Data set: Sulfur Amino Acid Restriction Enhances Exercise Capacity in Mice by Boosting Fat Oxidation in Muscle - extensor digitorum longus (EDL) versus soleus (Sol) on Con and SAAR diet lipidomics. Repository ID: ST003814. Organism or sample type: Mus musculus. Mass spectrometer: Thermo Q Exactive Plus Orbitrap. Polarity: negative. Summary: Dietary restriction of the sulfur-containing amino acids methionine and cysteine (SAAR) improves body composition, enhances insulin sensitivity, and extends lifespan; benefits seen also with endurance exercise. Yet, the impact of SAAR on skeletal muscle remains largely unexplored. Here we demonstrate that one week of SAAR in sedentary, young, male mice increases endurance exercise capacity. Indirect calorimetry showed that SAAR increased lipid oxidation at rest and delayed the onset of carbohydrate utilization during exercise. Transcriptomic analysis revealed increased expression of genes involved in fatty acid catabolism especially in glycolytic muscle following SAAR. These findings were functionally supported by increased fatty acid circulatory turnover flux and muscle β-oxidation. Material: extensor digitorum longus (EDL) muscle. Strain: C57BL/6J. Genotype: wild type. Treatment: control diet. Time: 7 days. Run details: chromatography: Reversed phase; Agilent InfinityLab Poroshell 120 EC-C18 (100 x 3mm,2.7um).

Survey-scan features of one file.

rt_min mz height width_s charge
7.71 500.059 7.2e4 10 -
7.73 433.141 5.6e5 28 -
7.73 220.147 3.0e5 10 -
7.73 498.061 2.5e5 14 -
7.73 496.065 2.4e5 14 -
7.73 231.175 1.4e5 20 -
7.73 279.197 1.3e5 66 -
7.73 407.265 1.3e5 7 -
7.73 324.192 1.0e5 17 -
7.75 365.270 4.6e5 15 1
7.75 355.204 2.2e5 11 -
7.75 291.197 2.0e5 48 -
7.75 499.365 1.7e5 49 -
7.75 323.259 1.4e5 15 -
7.75 541.375 1.4e5 45 -
7.75 437.327 1.1e5 52 -
7.75 375.218 1.1e5 48 -
7.75 567.391 8.2e4 48 -
7.75 382.305 7.7e4 10 -
7.78 567.297 3.2e5 11 1
7.78 371.281 3.0e5 30 1
7.78 500.358 1.9e5 8 -
7.78 587.265 1.9e5 13 1
7.78 481.354 1.8e5 42 -
7.78 239.067 1.5e5 18 -
7.78 513.380 1.3e5 48 -
7.78 319.219 1.3e5 15 -
7.78 595.312 1.1e5 10 -
7.78 413.195 9.2e4 10 -
7.78 442.326 8.8e4 39 -
7.78 581.407 8.7e4 58 -
7.78 571.386 7.1e4 27 -
7.80 369.301 5.2e5 13 1
7.80 371.140 2.6e5 10 -
7.80 477.187 2.5e5 8 -
7.80 627.370 2.3e5 7 -
7.80 649.351 2.1e5 7 -
7.80 511.364 1.9e5 44 -
7.80 350.233 1.5e5 7 -
7.80 398.158 1.4e5 8 -
7.80 409.169 1.3e5 8 -
7.80 539.396 1.1e5 59 -
7.80 322.239 1.1e5 8 -
7.80 443.338 8.8e4 49 -
7.80 532.349 7.8e4 34 -
7.80 449.327 7.5e4 44 -
7.80 493.354 6.7e4 52 -
7.82 385.296 4.7e5 14 1
7.82 379.248 3.4e5 27 1
7.82 303.197 2.9e5 23 1
7.82 379.286 2.4e5 18 -
7.82 478.017 2.4e5 8 1
7.82 527.396 8.4e4 61 -
7.82 633.415 8.3e4 6 -
7.82 559.190 8.3e4 8 -
7.82 492.033 6.9e4 10 -
7.85 305.212 5.8e5 42 1
7.85 482.348 4.6e5 10 1
7.85 411.312 4.4e5 21 1
7.85 285.244 3.6e5 24 1
7.85 469.354 2.6e5 39 1
7.85 430.354 2.5e5 14 1
7.85 313.354 2.2e5 11 -
7.85 506.049 2.2e5 10 -
7.85 371.317 1.5e5 13 -
7.85 379.216 1.3e5 20 -
7.85 557.321 1.0e5 17 -
7.85 344.223 7.3e4 7 -
7.85 213.113 7.1e4 25 -
7.85 471.370 6.8e4 38 -
7.85 435.275 6.4e4 46 -
7.85 601.361 6.4e4 8 -
7.87 427.210 3.2e5 10 1
7.87 309.244 2.9e5 14 1
7.87 508.046 1.8e5 11 -
7.87 271.220 1.1e5 30 -
7.87 422.327 8.5e4 7 -
7.87 564.353 7.1e4 6 -
7.87 269.353 7.1e4 25 -
7.87 372.218 6.4e4 6 -
7.89 381.232 5.5e5 11 1
7.89 552.331 3.8e5 10 1
7.89 399.312 3.5e5 14 1
7.89 303.233 1.3e5 11 -
7.89 543.318 1.1e5 7 -
7.89 397.159 9.3e4 11 -
7.89 557.337 7.9e4 6 -
7.89 537.380 7.4e4 59 -
7.89 409.200 7.1e4 7 -
7.89 485.312 6.6e4 23 -
7.92 425.258 3.7e5 10 1
7.92 469.284 2.4e5 11 1
7.92 513.310 1.5e5 11 -
7.92 329.161 1.1e5 13 -
7.92 424.178 8.5e4 11 -
7.92 457.354 8.1e4 30 -
7.92 357.171 6.9e4 6 -
7.92 273.186 6.9e4 14 -
7.94 555.323 3.8e5 21 1
7.94 553.281 3.4e5 11 1
7.94 349.238 3.0e5 17 1
7.94 421.204 2.6e5 16 1
7.94 311.143 2.1e5 8 -
7.94 329.212 2.0e5 11 -
7.94 236.988 1.2e5 8 -
7.94 495.369 9.5e4 64 -
7.94 301.239 7.7e4 30 -
7.96 291.161 4.1e5 11 1
7.96 634.444 1.4e5 13 1
7.96 383.317 1.1e5 24 -
7.96 607.424 1.1e5 13 -
7.96 631.470 1.1e5 11 -
7.96 403.262 9.8e4 11 -
7.96 238.985 8.0e4 7 -
7.96 374.291 7.2e4 7 -
7.96 449.290 6.5e4 17 -
7.96 531.274 6.4e4 7 -
7.99 483.369 1.8e5 59 1
7.99 584.272 8.6e4 7 -
7.99 581.298 7.3e4 7 -
7.99 222.158 7.3e4 11 -
7.99 401.232 7.1e4 23 -
7.99 572.381 6.6e4 42 -
8.01 455.338 5.0e5 14 1
8.01 313.275 4.6e5 10 1
8.01 476.338 3.3e5 10 1
8.01 293.212 3.3e5 49 1
8.01 451.343 1.9e5 27 1
8.01 703.407 1.8e5 10 1
8.01 452.294 1.3e5 8 -
8.01 479.314 1.3e5 10 -
8.01 569.406 9.4e4 52 -
8.01 683.324 8.8e4 11 -
8.01 465.358 8.2e4 34 -
8.01 431.293 7.7e4 16 -
8.01 285.186 7.4e4 8 -
8.01 343.285 6.9e4 16 -
8.04 343.170 5.3e5 10 1
8.04 602.347 4.7e5 16 1
8.04 398.327 1.9e5 7 -
8.04 417.211 1.8e5 20 1
8.04 540.352 1.7e5 8 -
8.04 414.359 1.7e5 8 -
8.04 509.385 9.6e4 69 -
8.04 359.223 6.4e4 33 -
8.06 341.213 4.1e5 8 1
8.06 615.297 1.6e5 10 1
8.06 354.338 6.6e4 6 -
8.08 281.132 3.0e5 8 1
8.08 399.216 2.2e5 13 1
8.08 519.296 1.3e5 16 -
8.08 478.054 1.1e5 8 -
8.08 480.051 1.1e5 8 -
8.08 357.149 8.8e4 10 -
8.08 255.139 8.6e4 7 -
8.08 548.016 6.8e4 85 -
8.11 381.301 3.3e5 17 1
8.11 327.161 2.0e5 8 -
8.11 525.380 2.0e5 35 1
8.11 299.251 1.7e5 8 -
8.11 689.428 1.5e5 10 -
8.11 993.539 1.1e5 31 -
8.13 603.368 5.9e5 10 1
8.13 497.319 3.9e5 10 1
8.13 461.342 1.0e5 8 -
8.13 488.323 9.5e4 16 -
8.13 694.395 8.6e4 10 -
8.13 983.712 8.0e4 6 -
8.13 476.278 7.8e4 14 -
8.13 579.323 6.8e4 7 -
8.13 281.191 6.5e4 6 -
8.15 500.278 1.7e5 8 -
8.15 743.381 1.3e5 11 1
8.15 447.326 1.2e5 10 -
8.15 685.370 1.1e5 10 -
8.15 507.348 9.4e4 7 -
8.15 606.282 9.3e4 8 -
8.15 660.350 9.2e4 16 -
8.15 654.342 6.7e4 6 -
8.15 343.266 6.4e4 23 -
8.18 397.333 5.7e5 11 1
8.18 373.046 2.2e5 10 1
8.18 353.216 1.9e5 16 -
8.18 739.384 1.2e5 10 -
8.20 321.211 5.2e5 13 1
8.20 433.067 3.4e5 7 1
8.20 377.270 9.4e4 34 -
8.20 976.540 7.7e4 41 1
8.20 766.403 7.6e4 11 -
8.20 537.358 7.2e4 11 -
8.22 316.200 5.0e5 11 -
8.22 508.261 3.7e5 10 1
8.22 243.197 2.9e5 13 -
8.22 424.343 2.0e5 8 1
8.22 519.348 1.2e5 8 -
8.22 594.342 9.4e4 10 -
8.22 363.254 9.0e4 83 -
8.22 502.375 7.0e4 10 -
8.25 309.244 5.1e5 11 1
8.25 489.278 2.5e5 13 1
